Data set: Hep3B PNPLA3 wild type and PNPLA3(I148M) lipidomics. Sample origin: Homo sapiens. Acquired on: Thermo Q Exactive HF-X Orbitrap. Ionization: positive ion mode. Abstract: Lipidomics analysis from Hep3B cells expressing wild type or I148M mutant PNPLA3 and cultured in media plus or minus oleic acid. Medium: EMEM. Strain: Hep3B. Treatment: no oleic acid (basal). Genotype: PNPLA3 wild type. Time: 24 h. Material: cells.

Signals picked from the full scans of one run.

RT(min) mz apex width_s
23.00 986.856 8.2e5 5
23.07 738.712 6.8e5 6
23.09 978.941 6.5e5 6
23.13 1071.005 1.0e6 8
23.16 1004.958 4.3e6 8
23.17 1331.249 1.2e6 6
23.19 1241.021 6.7e5 6
23.24 778.744 1.4e6 7
23.24 948.931 1.2e6 9
23.25 978.942 3.5e6 6
23.32 1044.989 2.6e6 17
23.32 922.915 8.2e5 7
23.38 1492.370 2.2e6 6
23.38 779.740 1.3e6 8
23.38 808.753 9.5e5 7
23.38 1104.045 9.2e5 6
23.38 1470.396 5.9e5 6
23.39 757.684 8.5e5 7
23.39 546.285 6.7e5 185
23.41 1281.052 2.7e6 7
23.42 778.743 7.2e5 6
23.42 1513.438 7.1e5 6
23.44 1023.928 6.8e5 8
23.45 760.676 6.8e5 17
23.51 211.133 8.4e5 187
23.55 997.913 1.0e6 6
23.64 1435.390 7.7e5 5
23.65 369.351 3.7e6 9
23.69 766.743 6.5e5 8
23.73 1399.312 6.3e5 7
23.90 1047.005 9.9e5 15
24.04 1543.484 4.2e6 7
24.06 780.759 3.3e6 7
24.12 760.676 6.6e5 14
24.13 384.325 9.8e5 186
24.21 1020.988 9.3e5 8
24.37 754.743 9.0e5 6
24.39 369.351 6.6e6 5
24.39 1491.452 2.7e6 5
24.55 760.676 7.4e5 5
24.60 234.097 1.1e6 186
24.70 760.689 8.5e5 128
24.72 717.612 9.4e5 157
24.82 369.351 7.0e5 9
24.89 271.151 1.7e6 158
25.00 1028.915 6.4e5 146
25.01 441.297 6.1e5 149
25.03 213.087 1.3e6 5
25.03 430.914 1.1e6 5
25.03 498.901 7.7e5 5
25.04 226.951 5.1e6 5
25.04 294.939 1.4e6 5
25.04 217.105 1.3e6 181
25.04 362.926 1.2e6 5
25.04 288.922 1.2e6 6
25.04 242.925 8.7e5 5
25.04 356.909 6.0e5 6
25.06 249.155 9.6e5 7
25.06 272.944 8.7e5 6
25.06 220.935 7.2e5 7
25.07 230.124 1.7e6 7
25.15 246.101 3.1e6 11
25.15 205.075 6.9e5 14
25.17 316.002 7.9e5 12
25.18 732.553 4.7e6 4
25.18 227.070 4.5e6 15
25.18 786.600 2.7e6 4
25.18 758.569 2.2e6 4
25.18 734.568 1.7e6 4
25.18 706.537 1.6e6 4
25.18 782.568 1.4e6 4
25.18 788.614 9.0e5 5
25.18 784.583 8.4e5 4
25.18 746.568 7.0e5 4
25.18 753.613 6.2e5 4
25.27 208.039 1.9e6 25
25.83 760.585 8.2e5 7
